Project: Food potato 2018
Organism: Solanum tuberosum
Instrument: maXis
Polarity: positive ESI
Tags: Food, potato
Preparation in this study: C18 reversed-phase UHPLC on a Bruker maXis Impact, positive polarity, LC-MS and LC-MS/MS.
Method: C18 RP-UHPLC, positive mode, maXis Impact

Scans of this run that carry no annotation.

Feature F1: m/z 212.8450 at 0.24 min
95.0592	63
108.0673	295
122.0832	145
123.0907	999
124.0935	58
136.0980	42
147.0859	62
195.1166	46

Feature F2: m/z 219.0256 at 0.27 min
95.0589	35
96.0681	35
107.0600	70
109.0752	999
110.0785	72
120.0681	22
121.0747	198
122.0822	188
123.0882	64
133.0755	77
134.0827	33
135.0909	207
136.0944	29
138.0767	55
139.0822	38
145.0720	38
151.0842	59
163.0861	87
181.0961	155
199.1073	194
200.1277	56
217.1183	40

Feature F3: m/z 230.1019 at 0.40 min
98.0595	96
109.0750	93
120.0676	163
121.0747	382
132.0673	144
133.0749	710
134.0805	148
135.0899	109
137.0700	95
139.0856	210
140.0698	98
145.0750	426
146.0807	113
147.0905	999
148.0936	128
149.0699	155
151.0859	252
163.0850	223
165.1015	117
175.0857	548
193.0961	370
211.1066	160

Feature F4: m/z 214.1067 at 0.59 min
94.0647	92
109.0752	228
110.0821	56
121.0752	108
122.0826	213
123.0893	55
133.0742	73
135.0904	68
136.0746	57
137.1059	377
138.1135	649
139.0848	86
139.1177	80
147.0904	285
148.0975	192
151.1217	167
165.1013	387
165.1371	112
166.1085	244
177.1374	343
195.1483	999
196.1513	151

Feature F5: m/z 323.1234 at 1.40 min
83.0490	102
94.0415	126
95.0487	209
111.0432	999
136.0385	102
147.0909	103
148.0765	77
175.0857	128
175.1214	279
177.1360	77
178.0479	94
200.0742	89
202.0854	101
217.0965	83
228.0631	117
245.0913	77
258.1591	85
270.0762	68
304.1661	351
305.1678	84
321.1447	150
321.1887	219

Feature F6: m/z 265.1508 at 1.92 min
89.0383	33
117.0327	213
118.0377	24
119.0855	46
123.0428	85
134.0345	36
135.0409	27
145.0273	938
145.0735	23
146.0302	83
146.0594	26
147.0819	36
149.0590	186
149.1055	47
150.0573	36
173.0965	30
175.0868	37
177.0536	999
177.1380	94
178.0571	70
247.1434	40
263.1402	25

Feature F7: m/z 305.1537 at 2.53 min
123.0429	369
139.1200	366
145.0752	204
157.0722	196
159.0898	240
163.1226	304
177.0652	193
177.1003	194
191.1163	215
201.1020	275
213.0998	404
219.0751	369
219.1116	369
222.1120	241
227.1152	211
245.1260	205
259.1413	341
287.1388	342
289.1522	268
303.1369	382
303.1691	550
305.1514	999

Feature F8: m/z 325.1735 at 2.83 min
105.0700	378
133.0764	455
134.0948	376
145.0757	665
148.0752	722
149.0721	380
166.0849	681
175.1201	999
177.0551	537
179.1157	389
191.1171	364
197.0708	432
202.0914	337
221.1272	747
222.1143	380
236.1210	391
238.1016	548
309.1194	364
323.1640	806
323.1933	985
323.2296	769
325.1714	994

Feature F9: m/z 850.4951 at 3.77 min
850.4952	999

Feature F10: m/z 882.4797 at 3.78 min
114.0949	37
120.0802	51
136.0742	45
155.0797	40
159.0886	91
221.1036	55
249.1043	38
379.1755	46
435.1617	64
563.2195	45
865.3941	53
878.4581	79
879.2950	48
879.3589	71
879.4105	73
879.4581	106
880.3187	55
880.4678	538
882.4839	999

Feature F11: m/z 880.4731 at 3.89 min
221.1029	30
249.1027	19
388.1836	17
505.2208	17
694.2559	17
876.4695	59
877.4781	73
878.3639	26
878.4725	112
880.4698	999

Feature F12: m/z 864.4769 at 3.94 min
249.0943	27
860.4902	27
861.3762	25
861.4672	70
862.4673	86
864.4742	999

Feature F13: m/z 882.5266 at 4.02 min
525.1772	13
866.4807	21
880.4269	19
882.5209	999

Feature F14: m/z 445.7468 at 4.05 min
85.0279	55
129.0538	31
398.3419	999
399.3453	280
400.3482	38
445.7473	153

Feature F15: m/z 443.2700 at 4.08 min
85.0286	63
129.0548	36
398.3421	999
399.3441	325
400.3451	39

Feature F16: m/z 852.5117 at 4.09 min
850.4951	19
852.5120	999

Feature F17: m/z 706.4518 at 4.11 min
704.4375	20
706.4527	999

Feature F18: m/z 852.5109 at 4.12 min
852.5113	999

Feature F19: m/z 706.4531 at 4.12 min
704.4362	67
706.4530	999

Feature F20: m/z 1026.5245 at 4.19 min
397.3060	47
415.3210	34
869.4898	74
1024.5234	78
1026.5278	999

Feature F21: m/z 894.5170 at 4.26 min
892.5079	64
894.5206	999

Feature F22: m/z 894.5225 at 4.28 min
892.5070	7
894.5215	999

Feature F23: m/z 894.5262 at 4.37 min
894.5208	999

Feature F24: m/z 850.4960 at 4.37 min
850.4944	999

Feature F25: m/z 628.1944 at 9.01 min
149.0427	65
167.0548	94
223.0632	506
224.0648	127
225.0430	278
266.9961	77
281.0500	119
285.0094	434
286.0088	140
299.0613	534
300.0609	149
301.0630	88
341.0197	69
355.0702	999
356.0701	311
357.0684	145
359.0281	274
360.0298	87
371.1014	177
372.1012	76
373.0870	63
429.0899	86

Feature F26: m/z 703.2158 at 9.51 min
149.0430	83
167.0536	96
223.0633	409
224.0617	95
225.0419	146
266.9962	78
281.0493	152
285.0089	276
297.0798	96
299.0614	577
300.0634	117
301.0559	99
355.0695	999
356.0709	346
357.0671	267
359.0287	428
360.0277	156
361.0280	74
371.1017	247
373.0864	108
429.0872	227
430.0885	104

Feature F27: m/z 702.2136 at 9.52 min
149.0432	128
167.0543	142
223.0635	492
224.0672	90
225.0458	274
281.0526	190
285.0091	245
286.0103	108
299.0609	534
300.0616	138
341.0182	78
355.0687	999
356.0701	372
357.0680	217
359.0264	454
360.0266	217
371.1008	215
372.1088	156
373.0841	86
429.0856	195
430.0877	103
431.0872	104

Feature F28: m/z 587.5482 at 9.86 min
558.0140	26
587.5494	999

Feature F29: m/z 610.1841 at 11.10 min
149.0446	179
167.0527	209
221.0849	245
225.0465	77
239.0931	384
240.0981	108
266.9958	133
281.0480	125
285.0090	367
287.0003	95
299.0613	245
300.0600	100
301.0568	76
344.9746	71
355.0690	999
356.0704	389
357.0685	118
358.0689	86
373.0790	92
415.0362	187
418.9954	141
420.0041	60

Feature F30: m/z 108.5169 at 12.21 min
57.9364	538
88.0041	379
97.0093	999
101.9478	475
106.0157	262
